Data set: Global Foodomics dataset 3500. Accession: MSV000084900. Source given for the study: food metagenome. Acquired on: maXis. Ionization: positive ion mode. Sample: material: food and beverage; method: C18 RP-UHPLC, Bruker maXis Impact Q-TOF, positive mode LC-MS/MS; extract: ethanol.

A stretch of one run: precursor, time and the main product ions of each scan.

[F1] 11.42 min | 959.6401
417.2408,0.028  418.2673,0.026  475.2911,0.035  707.4512,0.033  765.5076,0.034  823.5345,0.030  824.5334,0.027  957.1541,0.030  957.6559,0.032  959.6368,1.000

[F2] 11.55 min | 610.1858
73.0475,0.072  149.0451,0.143  167.0548,0.179  221.0836,0.099  225.0418,0.078  239.0942,0.476  240.0945,0.098  281.0512,0.102  285.0092,0.395  286.0079,0.070  299.0606,0.403  300.0612,0.119  355.0695,1.000  356.0696,0.358  357.0665,0.214  400.9857,0.070  415.0346,0.115  418.9949,0.190

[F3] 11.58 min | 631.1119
628.4062,0.034  631.1133,1.000

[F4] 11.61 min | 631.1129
158.9610,0.030  226.9561,0.029  628.4134,0.031  628.7476,0.028  631.1136,1.000

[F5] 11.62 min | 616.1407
167.0547,0.309  239.0950,0.485  240.0947,0.340  241.0915,0.343  286.0083,0.251  287.0074,0.431  288.0082,0.231  299.0619,0.317  300.0617,0.283  301.0603,0.435  302.0581,0.288  355.0718,0.335  356.0708,0.579  357.0673,1.000  358.0667,0.907  359.0635,0.296  421.9943,0.224  616.1398,0.224

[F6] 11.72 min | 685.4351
216.9256,0.049  685.4359,1.000

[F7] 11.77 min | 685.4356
685.4355,1.000

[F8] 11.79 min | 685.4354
685.4355,1.000

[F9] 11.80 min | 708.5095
216.9211,0.061  439.2012,0.109  440.2105,0.048  495.2645,0.615  496.2661,0.180  551.3278,1.000  552.3339,0.297  607.3895,0.916  608.3981,0.422  609.3994,0.104  663.4511,0.877  664.4575,0.434  665.4594,0.073  686.4541,0.068  686.7823,0.070  705.4643,0.071  706.1387,0.049  706.4562,0.058

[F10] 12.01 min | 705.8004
495.2679,0.042  551.3324,0.080  607.3869,0.076  663.4516,0.045  690.1272,0.077  690.4750,0.069  690.8025,0.060  691.1384,0.035  705.7964,1.000

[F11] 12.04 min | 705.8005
226.9528,0.065  423.2631,0.032  452.2847,0.034  475.2903,0.038  481.3035,0.039  495.2654,0.041  533.3447,0.033  539.3480,0.037  551.3241,0.029  591.3710,0.043  607.3972,0.035  663.4595,0.034  690.1251,0.035  690.4655,0.075  690.7968,0.036  691.1140,0.031  705.8011,1.000

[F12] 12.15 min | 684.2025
149.0428,0.156  167.0555,0.237  221.0841,0.112  225.0420,0.395  239.0933,0.536  281.0495,0.109  285.0092,0.261  299.0608,0.272  300.0622,0.099  355.0683,0.561  356.0696,0.228  359.0273,1.000  360.0274,0.387  361.0242,0.249  418.9927,0.156  429.0886,0.613  430.0869,0.304  431.0867,0.125

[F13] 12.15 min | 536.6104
90.9773,0.038  282.2798,0.115  283.2797,0.065  299.3066,0.038  536.6116,1.000

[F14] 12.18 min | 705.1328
226.9489,0.178  533.3409,0.094  705.1323,1.000

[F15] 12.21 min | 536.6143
135.0001,0.046  282.2794,0.177  534.6014,0.042  536.6133,1.000

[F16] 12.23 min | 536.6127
270.3144,0.037  282.2765,0.088  299.3046,0.048  533.3292,0.035  536.6117,1.000

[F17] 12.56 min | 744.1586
158.9630,0.157  226.9505,0.173  423.2637,0.127  534.3323,0.123  744.1541,1.000

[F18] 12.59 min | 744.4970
158.9629,0.056  226.9516,0.086  501.3277,0.052  511.3184,0.069  729.1608,0.051  729.5070,0.052  744.4947,1.000
